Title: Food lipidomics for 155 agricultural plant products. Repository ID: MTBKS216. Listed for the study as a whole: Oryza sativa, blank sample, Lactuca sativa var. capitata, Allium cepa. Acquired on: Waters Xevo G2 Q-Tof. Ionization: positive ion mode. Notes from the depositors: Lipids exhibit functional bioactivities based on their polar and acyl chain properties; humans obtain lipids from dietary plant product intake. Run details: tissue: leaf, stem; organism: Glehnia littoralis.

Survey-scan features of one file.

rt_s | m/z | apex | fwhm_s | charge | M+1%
286 | 856.6860 | 4.7e2 | 9 | 1 | 71
286 | 842.6117 | 4.0e2 | 15 | - | -
288 | 627.5485 | 1.2e3 | 15 | - | -
288 | 750.6088 | 1.1e3 | 18 | - | -
288 | 779.5958 | 6.1e2 | 8 | - | -
288 | 832.6589 | 4.7e2 | 25 | - | -
288 | 151.0776 | 3.1e2 | 21 | - | -
290 | 765.6253 | 2.0e3 | 16 | - | -
290 | 574.4848 | 1.1e3 | 14 | - | -
290 | 765.5868 | 8.3e2 | 11 | - | -
290 | 621.5332 | 6.0e2 | 21 | - | -
290 | 638.5543 | 5.2e2 | 11 | - | -
290 | 568.4328 | 4.8e2 | 10 | - | -
292 | 750.6219 | 1.8e3 | 21 | - | -
292 | 655.4705 | 1.7e3 | 6 | - | -
292 | 573.4925 | 1.5e3 | 11 | - | -
292 | 705.6005 | 9.5e2 | 12 | - | -
292 | 838.6199 | 7.0e2 | 7 | - | -
292 | 712.4877 | 4.6e2 | 14 | - | -
294 | 749.6206 | 2.1e3 | 12 | - | -
294 | 510.4949 | 8.8e2 | 3 | - | -
294 | 781.5684 | 8.3e2 | 12 | - | -
294 | 491.4825 | 7.6e2 | 14 | - | -
294 | 691.5608 | 3.8e2 | 10 | - | -
295 | 839.6550 | 1.9e3 | 18 | - | -
295 | 610.1839 | 1.7e3 | 6 | - | -
295 | 766.6364 | 1.0e3 | 17 | - | -
295 | 826.6710 | 8.0e2 | 9 | - | -
295 | 664.5876 | 7.0e2 | 14 | - | -
295 | 766.5894 | 6.5e2 | 12 | - | -
295 | 855.6804 | 6.2e2 | 19 | - | -
295 | 575.5141 | 4.4e2 | 13 | - | -
295 | 427.3757 | 3.4e2 | 14 | - | -
296 | 622.5354 | 1.6e3 | 10 | - | -
296 | 946.7004 | 1.1e3 | 6 | - | -
296 | 802.6293 | 9.4e2 | 10 | - | -
296 | 889.5131 | 8.4e2 | 16 | - | -
296 | 796.6088 | 7.8e2 | 14 | - | -
296 | 904.5671 | 5.9e2 | 14 | - | -
296 | 912.7160 | 4.7e2 | 9 | - | -
296 | 620.5474 | 4.6e2 | 23 | - | -
297 | 996.7066 | 1.7e3 | 13 | - | -
297 | 990.7215 | 1.6e3 | 9 | - | -
297 | 509.4866 | 8.0e2 | 23 | - | -
297 | 169.1352 | 7.5e2 | 27 | - | -
297 | 555.4929 | 6.9e2 | 7 | - | -
297 | 623.5519 | 6.0e2 | 18 | - | -
297 | 896.6612 | 5.5e2 | 25 | - | -
298 | 690.5179 | 1.3e3 | 8 | - | -
298 | 529.4267 | 8.3e2 | 10 | - | -
298 | 678.6171 | 6.1e2 | 12 | - | -
298 | 840.6968 | 6.0e2 | 10 | - | -
298 | 802.6723 | 5.8e2 | 7 | - | -
298 | 171.1504 | 5.4e2 | 31 | - | -
298 | 887.5066 | 4.5e2 | 14 | - | -
300 | 524.4460 | 1.3e3 | 9 | - | -
300 | 997.7320 | 1.2e3 | 13 | - | -
300 | 170.1289 | 1.0e3 | 18 | - | -
300 | 817.6266 | 6.2e2 | 18 | - | -
300 | 790.6993 | 4.8e2 | 11 | - | -
300 | 779.6107 | 4.3e2 | 8 | - | -
300 | 392.2818 | 3.5e2 | 18 | - | -
300 | 663.6110 | 2.7e2 | 8 | - | -
302 | 909.5400 | 1.4e3 | 21 | - | -
302 | 516.4385 | 1.4e3 | 6 | - | -
302 | 648.5663 | 1.4e3 | 8 | - | -
302 | 926.6944 | 9.8e2 | 7 | - | -
302 | 1043.8551 | 6.8e2 | 15 | - | -
302 | 998.7042 | 6.6e2 | 10 | - | -
302 | 183.1502 | 3.1e2 | 16 | - | -
304 | 903.5636 | 1.5e3 | 16 | - | -
304 | 837.5384 | 4.3e2 | 9 | - | -
306 | 680.6271 | 1.7e3 | 14 | - | -
306 | 925.5295 | 1.4e3 | 11 | - | -
306 | 551.4261 | 1.3e3 | 13 | - | -
306 | 910.5275 | 1.0e3 | 13 | 1 | 81
306 | 732.6604 | 8.1e2 | 14 | - | -
306 | 782.6326 | 8.0e2 | 11 | - | -
306 | 203.1785 | 4.0e2 | 15 | - | -
306 | 695.6013 | 3.1e2 | 8 | - | -
308 | 690.5057 | 1.9e3 | 27 | 1 | 60
308 | 697.6164 | 1.6e3 | 16 | - | -
308 | 424.4521 | 1.6e3 | 7 | - | -
308 | 697.6493 | 7.2e2 | 5 | - | -
308 | 666.5660 | 5.8e2 | 9 | - | -
308 | 802.6131 | 5.0e2 | 17 | - | -
308 | 995.7771 | 4.4e2 | 9 | - | -
308 | 149.1334 | 4.0e2 | 11 | - | -
309 | 601.5208 | 2.0e3 | 8 | - | -
309 | 714.5040 | 1.2e3 | 16 | - | -
309 | 887.5752 | 1.1e3 | 16 | - | -
309 | 391.2901 | 9.9e2 | 15 | - | -
309 | 783.6448 | 8.2e2 | 9 | - | -
309 | 111.0918 | 4.5e2 | 23 | - | -
309 | 129.1023 | 4.0e2 | 19 | - | -
309 | 803.6469 | 3.8e2 | 11 | - | -
309 | 840.6672 | 3.5e2 | 11 | - | -
309 | 167.0315 | 2.8e2 | 25 | - | -
311 | 813.5894 | 5.1e2 | 13 | - | -
311 | 812.6654 | 3.7e2 | 17 | - | -
313 | 1567.0298 | 5.3e2 | 8 | - | -
313 | 572.4464 | 3.7e2 | 10 | - | -
314 | 1451.0641 | 1.5e3 | 4 | - | -
314 | 1341.3127 | 1.3e3 | 4 | 1 | 52
314 | 615.2445 | 7.9e2 | 7 | - | -
314 | 895.2721 | 5.6e2 | 6 | - | -
315 | 952.5900 | 1.8e3 | 9 | - | -
315 | 895.6839 | 1.2e3 | 6 | - | -
315 | 655.5696 | 6.2e2 | 10 | 1 | 59
316 | 893.7622 | 1.3e3 | 4 | - | -
316 | 910.5222 | 9.2e2 | 10 | - | -
316 | 1568.0159 | 8.5e2 | 5 | - | -
316 | 745.5709 | 8.0e2 | 8 | - | -
317 | 500.4839 | 7.1e2 | 5 | - | -
317 | 929.7243 | 6.6e2 | 6 | - | -
318 | 1019.7520 | 1.4e3 | 10 | - | -
318 | 1214.8235 | 1.3e3 | 9 | 1 | 96
318 | 953.5908 | 1.1e3 | 11 | - | -
318 | 575.4972 | 5.4e2 | 13 | - | -
318 | 862.6335 | 5.3e2 | 8 | - | -
318 | 917.5219 | 4.0e2 | 8 | - | -
318 | 1049.8462 | 3.2e2 | 13 | - | -
320 | 589.5161 | 9.7e2 | 8 | - | -
320 | 1040.8322 | 9.1e2 | 34 | - | -
320 | 780.6039 | 4.9e2 | 14 | - | -
320 | 695.5993 | 4.8e2 | 14 | - | -
321 | 887.5521 | 1.2e3 | 7 | - | -
321 | 429.3717 | 6.2e2 | 13 | - | -
321 | 692.5182 | 5.8e2 | 9 | - | -
321 | 568.4276 | 4.6e2 | 19 | - | -
322 | 783.5672 | 1.5e3 | 20 | - | -
322 | 774.5802 | 4.8e2 | 11 | - | -
322 | 661.5678 | 4.3e2 | 7 | - | -
322 | 555.4307 | 4.2e2 | 18 | - | -
322 | 612.4883 | 3.9e2 | 11 | - | -
323 | 871.5140 | 9.8e2 | 7 | - | -
323 | 189.1662 | 7.9e2 | 18 | - | -
323 | 796.6410 | 7.0e2 | 10 | - | -
323 | 559.4831 | 6.5e2 | 9 | - | -
323 | 715.5031 | 5.6e2 | 17 | - | -
323 | 999.8293 | 4.1e2 | 12 | - | -
323 | 673.4820 | 3.3e2 | 9 | - | -
324 | 313.2728 | 1.7e3 | 7 | - | -
324 | 764.6123 | 1.6e3 | 16 | - | -
324 | 191.1808 | 9.5e2 | 11 | - | -
324 | 203.1802 | 8.8e2 | 11 | - | -
324 | 149.1332 | 8.0e2 | 15 | - | -
324 | 772.6000 | 6.7e2 | 14 | - | -
324 | 569.4358 | 6.3e2 | 17 | - | -
324 | 273.2602 | 3.4e2 | 12 | - | -
325 | 544.5002 | 1.4e3 | 16 | - | -
325 | 812.6953 | 1.3e3 | 11 | - | -
325 | 764.6246 | 1.3e3 | 16 | - | -
325 | 271.2428 | 1.2e3 | 10 | - | -
325 | 830.6727 | 8.8e2 | 12 | - | -
325 | 1048.8248 | 7.4e2 | 9 | - | -
327 | 854.6854 | 2.0e3 | 9 | - | -
327 | 205.1227 | 1.8e3 | 9 | - | -
327 | 151.0775 | 1.4e3 | 8 | - | -
327 | 798.6156 | 1.4e3 | 13 | - | -
327 | 940.7196 | 1.3e3 | 9 | - | -
327 | 840.6540 | 1.3e3 | 12 | 1 | 60
327 | 271.2385 | 1.2e3 | 13 | - | -
327 | 716.5191 | 9.7e2 | 17 | - | -
327 | 205.1950 | 9.2e2 | 10 | - | -
327 | 170.1326 | 8.4e2 | 10 | - | -
327 | 998.8234 | 7.7e2 | 17 | - | -
327 | 177.1654 | 7.0e2 | 11 | - | -
327 | 870.6968 | 6.8e2 | 10 | - | -
327 | 259.2409 | 6.5e2 | 7 | - | -
327 | 285.2603 | 6.3e2 | 11 | - | -
327 | 597.4723 | 6.0e2 | 9 | - | -
327 | 856.6930 | 5.3e2 | 8 | - | -
327 | 171.1512 | 5.0e2 | 15 | - | -
327 | 135.1178 | 4.9e2 | 9 | - | -
327 | 914.7266 | 4.4e2 | 12 | - | -
329 | 765.6076 | 1.9e3 | 11 | - | -
329 | 217.1950 | 1.2e3 | 12 | - | -
329 | 395.3671 | 9.5e2 | 11 | - | -
329 | 325.2908 | 7.4e2 | 10 | - | -
329 | 824.6643 | 7.2e2 | 13 | - | -
329 | 463.4261 | 7.2e2 | 11 | - | -
329 | 611.4777 | 5.6e2 | 9 | - | -
329 | 561.4897 | 5.4e2 | 19 | - | -
329 | 301.2150 | 4.8e2 | 17 | - | -
329 | 697.6370 | 4.5e2 | 20 | - | -
329 | 123.1176 | 4.3e2 | 8 | - | -
331 | 763.6023 | 1.7e3 | 22 | - | -
331 | 1042.8324 | 8.6e2 | 21 | - | -
331 | 653.5875 | 4.7e2 | 15 | - | -
331 | 175.1503 | 4.3e2 | 12 | - | -
331 | 1028.8277 | 4.1e2 | 12 | - | -
333 | 951.5817 | 1.5e3 | 8 | - | -
333 | 691.4989 | 8.7e2 | 15 | - | -
333 | 813.6238 | 5.9e2 | 10 | - | -
333 | 660.5872 | 3.1e2 | 13 | - | -
334 | 973.7787 | 1.7e3 | 12 | - | -
334 | 891.5191 | 1.3e3 | 15 | - | -
334 | 680.6028 | 1.3e3 | 7 | - | -
334 | 560.5079 | 7.9e2 | 12 | - | -
334 | 952.5576 | 7.1e2 | 13 | - | -
334 | 643.5144 | 6.2e2 | 7 | - | -
336 | 664.5792 | 1.4e3 | 10 | - | -
336 | 551.4132 | 1.3e3 | 17 | - | -
336 | 149.0251 | 8.3e2 | 18 | - | -
338 | 690.4930 | 1.4e3 | 20 | - | -
338 | 1068.8635 | 1.3e3 | 9 | - | -
338 | 714.4979 | 1.3e3 | 6 | - | -
338 | 551.4360 | 9.7e2 | 11 | - | -
338 | 1043.8302 | 7.2e2 | 12 | - | -
338 | 1002.7262 | 5.2e2 | 5 | - | -
338 | 927.7444 | 4.4e2 | 20 | - | -
338 | 745.5965 | 2.0e3 | 9 | - | -
338 | 745.5614 | 1.1e3 | 13 | - | -
338 | 817.7312 | 1.0e3 | 10 | - | -
338 | 1067.8686 | 9.3e2 | 9 | - | -
338 | 1040.8045 | 8.8e2 | 11 | - | -
338 | 626.5710 | 8.4e2 | 7 | - | -
338 | 627.5659 | 6.7e2 | 7 | - | -
338 | 803.6679 | 4.6e2 | 9 | - | -
339 | 745.5859 | 2.1e3 | 37 | - | -
339 | 859.6279 | 1.3e3 | 13 | 1 | 47
339 | 569.4199 | 4.1e2 | 8 | - | -
339 | 739.5909 | 3.9e2 | 4 | - | -
340 | 1069.8695 | 6.3e2 | 14 | 1 | 84
340 | 697.6233 | 6.1e2 | 12 | - | -
340 | 1031.7913 | 5.3e2 | 9 | - | -
340 | 822.6290 | 4.2e2 | 12 | - | -
340 | 816.7360 | 1.4e3 | 9 | - | -
340 | 784.5768 | 1.2e3 | 10 | - | -
340 | 857.7051 | 8.7e2 | 8 | - | -
340 | 568.4276 | 6.4e2 | 7 | - | -
340 | 427.3687 | 6.4e2 | 5 | - | -
340 | 1041.8343 | 4.4e2 | 4 | - | -
340 | 767.6646 | 3.8e2 | 6 | - | -
341 | 995.7728 | 2.0e3 | 8 | - | -
341 | 997.7860 | 1.3e3 | 13 | - | -
341 | 973.7915 | 1.2e3 | 6 | 1 | 83
341 | 1046.8013 | 1.0e3 | 9 | 1 | 86
341 | 575.5014 | 8.5e2 | 51 | - | -
341 | 769.6787 | 8.4e2 | 19 | - | -
341 | 647.5675 | 7.5e2 | 6 | - | -
341 | 743.5601 | 7.1e2 | 16 | - | -
341 | 999.8111 | 6.5e2 | 24 | - | -
341 | 1044.8236 | 5.3e2 | 8 | - | -
341 | 762.5860 | 4.9e2 | 7 | - | -
341 | 761.6118 | 4.8e2 | 7 | - | -
341 | 916.7236 | 3.6e2 | 4 | - | -
343 | 771.6392 | 1.2e3 | 13 | - | -
343 | 170.1304 | 8.5e2 | 15 | - | -
343 | 800.7195 | 6.0e2 | 6 | - | -
343 | 705.6301 | 5.8e2 | 6 | - | -
343 | 818.7368 | 4.7e2 | 10 | - | -
343 | 1043.8526 | 3.2e2 | 13 | - | -
343 | 812.6556 | 2.7e2 | 8 | - | -
344 | 872.6533 | 1.7e3 | 8 | - | -
344 | 554.4484 | 1.3e3 | 5 | - | -
344 | 1001.7431 | 1.1e3 | 8 | - | -
344 | 711.6806 | 7.9e2 | 7 | - | -
344 | 1068.8850 | 6.9e2 | 5 | - | -
344 | 171.1511 | 5.7e2 | 6 | - | -
345 | 169.1339 | 9.0e2 | 7 | - | -
345 | 781.5460 | 7.5e2 | 5 | - | -
345 | 1012.8005 | 5.6e2 | 20 | - | -
345 | 711.6352 | 5.2e2 | 15 | - | -
345 | 397.3772 | 4.3e2 | 8 | - | -
345 | 675.5934 | 3.3e2 | 12 | - | -
345 | 643.5585 | 3.3e2 | 4 | - | -
345 | 891.5495 | 1.4e3 | 5 | - | -
345 | 1004.7749 | 1.2e3 | 13 | - | -
345 | 889.5153 | 1.0e3 | 11 | - | -
345 | 1028.7773 | 8.4e2 | 7 | - | -
345 | 718.5261 | 5.5e2 | 4 | - | -
345 | 772.6583 | 3.3e2 | 8 | - | -
346 | 1004.7594 | 1.7e3 | 9 | - | -
346 | 747.6750 | 1.4e3 | 13 | - | -
346 | 766.6113 | 1.1e3 | 10 | 1 | 64
346 | 748.6800 | 1.1e3 | 10 | 1 | 22
346 | 804.6603 | 4.6e2 | 9 | - | -
346 | 665.6022 | 3.4e2 | 16 | - | -
347 | 873.5268 | 2.0e3 | 7 | - | -
347 | 1043.8292 | 9.6e2 | 5 | - | -
347 | 836.6033 | 9.1e2 | 6 | - | -
347 | 780.6280 | 9.1e2 | 20 | - | -
347 | 1044.7895 | 6.3e2 | 7 | - | -
347 | 1038.8159 | 5.0e2 | 6 | 1 | 80
347 | 796.6302 | 4.3e2 | 7 | - | -
347 | 872.5069 | 4.2e2 | 10 | - | -
348 | 888.5692 | 2.1e3 | 8 | - | -
348 | 765.6177 | 1.7e3 | 7 | - | -
348 | 928.7448 | 1.2e3 | 7 | - | -
348 | 889.5473 | 1.2e3 | 6 | - | -
348 | 826.6379 | 1.0e3 | 5 | - | -
348 | 874.5456 | 1.0e3 | 8 | - | -
348 | 756.5516 | 7.6e2 | 9 | - | -
348 | 1041.8115 | 7.0e2 | 7 | - | -
348 | 614.5747 | 5.9e2 | 5 | - | -
348 | 977.7469 | 5.1e2 | 6 | - | -
348 | 924.7554 | 5.0e2 | 12 | - | -
348 | 1029.7630 | 4.1e2 | 10 | - | -
348 | 1051.7260 | 4.1e2 | 6 | - | -
349 | 944.7606 | 7.4e2 | 6 | - | -
349 | 1005.7775 | 7.0e2 | 11 | - | -
349 | 882.6762 | 5.8e2 | 11 | - | -
349 | 750.6242 | 5.7e2 | 9 | - | -
349 | 769.6447 | 5.6e2 | 4 | - | -
349 | 863.7569 | 5.0e2 | 9 | - | -
349 | 822.7280 | 4.6e2 | 11 | - | -
349 | 576.5010 | 4.0e2 | 8 | - | -
349 | 805.6808 | 3.3e2 | 7 | - | -
349 | 1058.8341 | 3.2e2 | 11 | - | -
349 | 969.7819 | 3.2e2 | 8 | - | -
350 | 859.6392 | 1.5e3 | 5 | - | -
350 | 770.6230 | 1.3e3 | 10 | - | -
350 | 926.7341 | 1.1e3 | 12 | - | -
350 | 924.7199 | 1.1e3 | 9 | 1 | 83
350 | 783.6413 | 9.8e2 | 7 | - | -
350 | 873.6720 | 5.7e2 | 6 | - | -
350 | 961.7571 | 5.0e2 | 9 | - | -
350 | 716.5341 | 4.7e2 | 7 | - | -
350 | 1033.8190 | 3.8e2 | 13 | - | -
351 | 535.4251 | 8.6e2 | 14 | - | -
351 | 169.1372 | 8.2e2 | 20 | - | -
351 | 895.5514 | 7.1e2 | 10 | - | -
351 | 429.3668 | 6.1e2 | 6 | - | -
351 | 1001.7576 | 4.9e2 | 5 | - | -
351 | 427.3802 | 4.8e2 | 23 | - | -
352 | 395.3672 | 1.3e3 | 6 | 1 | 27
352 | 802.6195 | 1.1e3 | 5 | - | -
352 | 780.6151 | 7.3e2 | 9 | - | -
352 | 804.6472 | 6.7e2 | 13 | - | -
352 | 111.0916 | 5.9e2 | 38 | - | -
352 | 559.4965 | 5.2e2 | 6 | - | -
352 | 803.6561 | 5.1e2 | 7 | - | -
352 | 886.6769 | 4.9e2 | 11 | - | -
352 | 1030.7804 | 4.0e2 | 9 | - | -
352 | 371.3233 | 3.1e2 | 9 | - | -
352 | 676.6107 | 3.1e2 | 5 | - | -
352 | 674.6051 | 2.8e2 | 4 | - | -
353 | 137.0608 | 6.9e2 | 4 | - | -
353 | 838.6442 | 4.0e2 | 7 | - | -
353 | 915.5365 | 3.0e2 | 10 | - | -
355 | 813.6536 | 1.3e3 | 11 | - | -
355 | 551.4197 | 1.2e3 | 13 | - | -
355 | 609.5376 | 1.1e3 | 7 | 1 | 45
355 | 897.7168 | 8.0e2 | 7 | - | -
355 | 804.5912 | 8.0e2 | 9 | - | -
355 | 956.7494 | 7.4e2 | 5 | - | -
355 | 828.6832 | 6.5e2 | 7 | - | -
355 | 269.2269 | 5.8e2 | 8 | - | -
357 | 714.5066 | 1.5e3 | 37 | - | -
357 | 802.6358 | 1.3e3 | 17 | - | -
357 | 893.5219 | 1.2e3 | 17 | - | -
357 | 888.5148 | 8.6e2 | 10 | - | -
357 | 929.7644 | 8.5e2 | 14 | - | -
357 | 1047.8409 | 6.9e2 | 10 | - | -
357 | 771.6386 | 6.0e2 | 13 | - | -
357 | 982.8071 | 4.8e2 | 13 | - | -
357 | 1022.7794 | 4.7e2 | 12 | - | -
357 | 954.7684 | 3.8e2 | 16 | - | -
357 | 426.2986 | 3.8e2 | 9 | - | -
358 | 746.5927 | 1.4e3 | 14 | - | -
358 | 785.6442 | 1.3e3 | 9 | - | -
358 | 886.6470 | 3.3e2 | 11 | - | -
360 | 914.7162 | 1.5e3 | 19 | - | -
360 | 810.6816 | 1.3e3 | 22 | - | -
360 | 973.8014 | 7.0e2 | 42 | - | -
360 | 897.6944 | 6.4e2 | 15 | - | -
360 | 611.5457 | 5.3e2 | 13 | - | -
360 | 670.6185 | 5.2e2 | 9 | - | -
360 | 884.7004 | 4.6e2 | 21 | - | -
360 | 903.7956 | 3.8e2 | 9 | - | -
362 | 963.7679 | 1.8e3 | 13 | 1 | 40
362 | 898.7254 | 1.7e3 | 21 | 1 | 70
362 | 665.5250 | 1.7e3 | 10 | 1 | 66
362 | 788.6086 | 1.4e3 | 21 | - | -
362 | 981.7627 | 1.4e3 | 7 | - | -
362 | 750.5957 | 1.0e3 | 18 | - | -
362 | 1042.8294 | 8.8e2 | 29 | - | -
362 | 530.4060 | 8.7e2 | 8 | - | -
362 | 1043.8468 | 6.6e2 | 11 | - | -
362 | 845.6706 | 6.3e2 | 15 | - | -
362 | 297.1867 | 4.9e2 | 13 | - | -
362 | 822.7220 | 4.5e2 | 19 | - | -
364 | 1028.7734 | 2.0e3 | 11 | - | -
364 | 875.5234 | 1.6e3 | 15 | - | -
364 | 852.6746 | 1.6e3 | 10 | 1 | 83
364 | 529.4023 | 1.4e3 | 13 | - | -
364 | 461.3409 | 1.4e3 | 11 | - | -
364 | 786.6773 | 1.3e3 | 13 | - | -
364 | 177.1630 | 1.3e3 | 18 | - | -
364 | 325.2893 | 7.5e2 | 18 | - | -
366 | 205.1952 | 2.1e3 | 13 | - | -
366 | 273.2574 | 2.0e3 | 9 | - | -
366 | 257.2278 | 1.5e3 | 16 | - | -
366 | 927.7457 | 1.3e3 | 18 | - | -
366 | 135.1178 | 1.3e3 | 14 | - | -
366 | 245.2252 | 1.2e3 | 21 | - | -
366 | 1041.8420 | 1.2e3 | 16 | - | -
366 | 215.1790 | 9.8e2 | 13 | - | -
